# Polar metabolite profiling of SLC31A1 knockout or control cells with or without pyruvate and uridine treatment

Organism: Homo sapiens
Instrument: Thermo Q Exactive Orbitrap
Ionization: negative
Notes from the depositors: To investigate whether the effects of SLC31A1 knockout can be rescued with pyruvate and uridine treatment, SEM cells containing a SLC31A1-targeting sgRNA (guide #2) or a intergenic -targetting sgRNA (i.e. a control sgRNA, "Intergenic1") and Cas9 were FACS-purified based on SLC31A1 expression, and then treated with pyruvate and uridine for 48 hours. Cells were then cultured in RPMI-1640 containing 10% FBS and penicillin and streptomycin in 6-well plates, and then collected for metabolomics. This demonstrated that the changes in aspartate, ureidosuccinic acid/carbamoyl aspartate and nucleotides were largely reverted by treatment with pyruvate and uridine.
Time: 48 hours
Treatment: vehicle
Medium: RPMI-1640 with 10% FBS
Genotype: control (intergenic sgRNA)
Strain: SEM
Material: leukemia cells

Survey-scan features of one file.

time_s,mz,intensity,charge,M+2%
636,134.988,7.1e5,-,-
636,228.997,6.5e5,1,-
636,307.048,6.4e5,1,-
636,247.046,5.4e5,1,-
636,364.991,5.4e5,1,-
636,157.012,5.1e5,-,-
636,602.987,4.6e5,-,-
636,350.042,3.4e5,-,-
636,332.063,2.7e5,-,-
636,503.055,2.5e5,-,-
636,135.046,2.4e5,-,-
636,391.033,2.1e5,-,-
636,350.976,1.9e5,-,-
636,452.993,1.8e5,-,-
636,493.064,1.5e5,-,-
636,304.993,1.3e5,-,-
636,105.757,1.3e5,-,-
636,89.006,1.3e5,-,-
636,310.989,1.2e5,-,-
636,511.075,1.1e5,-,-
636,275.013,1.1e5,-,-
636,598.103,1.1e5,-,-
636,261.966,1.0e5,-,-
636,634.048,9.7e4,-,-
636,74.001,9.0e4,-,-
636,124.994,8.8e4,-,-
636,149.046,7.5e4,-,-
636,434.095,7.4e4,-,-
638,72.993,3.1e5,-,-
638,459.001,2.1e5,1,-
639,423.070,2.4e5,-,-
639,422.801,7.3e4,-,-
639,217.035,1.4e6,-,-
639,207.025,3.3e5,-,-
639,135.021,2.6e5,-,-
639,438.023,2.1e5,-,-
639,195.051,1.7e5,-,-
639,197.009,1.6e5,-,-
639,534.969,1.5e5,1,-
639,571.091,1.3e5,-,-
639,84.009,1.1e5,-,-
639,206.935,1.1e5,-,-
639,437.005,1.0e5,-,-
639,182.997,9.5e4,-,-
639,282.522,8.8e4,-,-
639,262.029,7.9e4,-,-
641,135.034,1.4e6,-,-
641,135.071,6.6e5,-,-
641,456.993,6.4e5,1,-
641,279.053,5.2e5,-,-
641,273.025,3.8e5,1,-
641,438.982,3.0e5,-,-
641,289.033,2.1e5,-,-
641,317.052,1.5e5,-,-
641,497.057,1.2e5,-,-
641,368.009,8.5e4,-,-
641,145.051,8.3e4,-,-
641,422.789,7.4e4,-,-
643,311.062,9.0e5,1,-
643,99.009,8.7e5,-,-
643,207.004,3.0e5,-,-
643,291.036,1.9e5,-,-
643,135.014,1.7e5,-,-
643,153.990,1.6e5,-,-
643,199.171,1.2e5,-,-
643,381.038,1.1e5,-,-
643,185.112,9.5e4,-,-
643,108.992,9.5e4,-,-
643,277.145,9.3e4,-,-
643,129.056,9.2e4,-,-
643,228.984,8.1e4,-,-
644,566.053,5.9e5,1,-
644,365.085,4.3e5,1,-
644,135.025,1.2e6,-,-
644,363.069,1.1e6,1,-
644,134.989,4.8e5,-,-
644,135.047,1.7e5,-,-
644,206.937,9.9e4,-,-
644,174.041,9.3e4,-,-
644,445.063,9.1e4,-,-
644,242.176,8.5e4,-,-
644,573.106,8.2e4,-,-
644,280.983,7.3e4,-,-
646,362.042,4.9e5,-,-
646,104.035,1.8e5,-,-
646,439.091,1.3e5,-,-
646,527.069,1.2e5,-,-
646,153.019,1.1e5,-,-
646,208.046,9.2e4,-,-
646,795.057,8.3e4,-,-
646,139.004,7.9e4,-,-
646,125.036,7.1e4,-,-
647,282.020,4.0e5,-,-
647,372.004,8.1e4,-,-
647,130.015,8.0e4,-,-
649,99.009,9.2e5,-,-
649,78.959,3.6e5,-,-
649,291.084,2.9e5,-,-
649,135.074,2.2e5,-,-
649,527.958,2.0e5,1,20
649,317.016,1.9e5,-,-
649,176.020,1.6e5,-,-
649,249.025,1.1e5,-,-
650,505.989,5.4e5,1,4
650,611.021,1.1e5,-,-
650,379.070,8.4e4,-,-
650,257.982,7.8e5,-,-
650,396.961,5.9e5,1,-
650,323.029,3.1e5,1,-
650,602.988,1.8e5,-,-
650,146.018,1.7e5,-,-
650,391.033,1.7e5,-,-
650,259.986,1.3e5,-,-
650,807.003,1.2e5,-,-
650,424.055,9.5e4,-,-
650,355.052,9.2e4,-,-
650,350.977,8.7e4,-,-
650,223.046,8.1e4,-,-
650,153.946,7.3e4,-,-
651,381.048,1.5e5,-,-
651,307.989,1.2e5,-,-
651,503.056,1.1e5,-,-
652,117.019,9.9e5,-,-
652,461.058,4.8e5,1,-
652,254.991,2.9e5,-,-
652,153.990,2.5e5,-,-
652,152.036,1.2e5,-,-
652,170.010,9.2e4,-,-
652,129.092,8.5e4,-,-
652,353.009,8.4e4,-,-
652,353.054,7.5e4,-,-
653,633.001,1.6e5,-,-
653,578.961,1.5e5,-,-
653,539.125,7.9e4,-,-
653,309.047,9.0e5,1,-
653,379.068,1.8e5,-,-
653,189.021,1.4e5,-,-
653,179.020,1.2e5,-,-
653,359.990,1.2e5,-,-
653,145.051,1.1e5,-,-
653,335.990,1.1e5,-,-
653,146.025,1.1e5,-,-
653,171.103,1.1e5,-,-
653,168.984,9.1e4,-,-
653,189.052,8.7e4,-,-
653,165.067,7.2e4,-,-
655,267.036,7.0e5,1,-
655,335.074,5.9e5,1,-
655,263.475,2.3e5,-,-
655,121.041,1.4e5,-,-
655,289.116,1.3e5,-,-
655,198.061,1.1e5,-,-
655,424.965,1.0e5,-,-
655,234.062,1.0e5,-,-
656,362.052,1.0e6,1,-
656,132.030,1.0e6,-,-
656,175.036,7.8e5,-,-
656,241.012,4.8e5,1,-
656,329.052,1.6e5,-,-
656,570.074,1.6e5,-,-
656,221.030,1.2e5,-,-
656,197.999,1.0e5,-,-
656,135.046,9.5e4,-,-
656,112.999,7.8e4,-,-
656,135.013,7.7e4,-,-
656,154.005,7.2e4,-,-
658,275.041,6.7e5,1,-
658,135.025,5.4e5,-,-
658,257.982,3.4e5,-,-
658,197.995,2.8e5,-,-
658,299.041,2.4e5,1,-
658,357.047,1.9e5,1,-
658,477.069,1.6e5,1,-
658,319.045,1.6e5,-,-
658,417.068,1.4e5,-,-
658,169.014,1.3e5,-,-
658,201.052,1.1e5,-,-
658,115.040,7.9e4,-,-
658,148.033,7.9e4,-,-
658,288.918,7.5e4,-,-
658,449.035,7.4e4,-,-
658,114.056,7.4e4,-,-
659,112.988,3.3e5,-,-
659,263.041,3.0e5,-,-
659,177.041,1.2e5,-,-
659,259.023,9.9e4,-,-
660,479.105,1.8e5,-,-
661,80.965,1.3e6,-,-
661,451.073,7.5e5,1,-
661,281.052,3.3e5,-,-
661,157.124,2.8e5,-,-
661,134.989,2.8e5,-,-
661,197.977,2.4e5,-,-
661,322.981,1.1e5,-,-
661,153.946,1.1e5,-,-
661,123.056,9.7e4,-,-
661,201.004,9.3e4,-,-
661,112.012,7.3e4,-,-
662,257.982,6.5e5,-,-
662,72.993,2.9e5,-,-
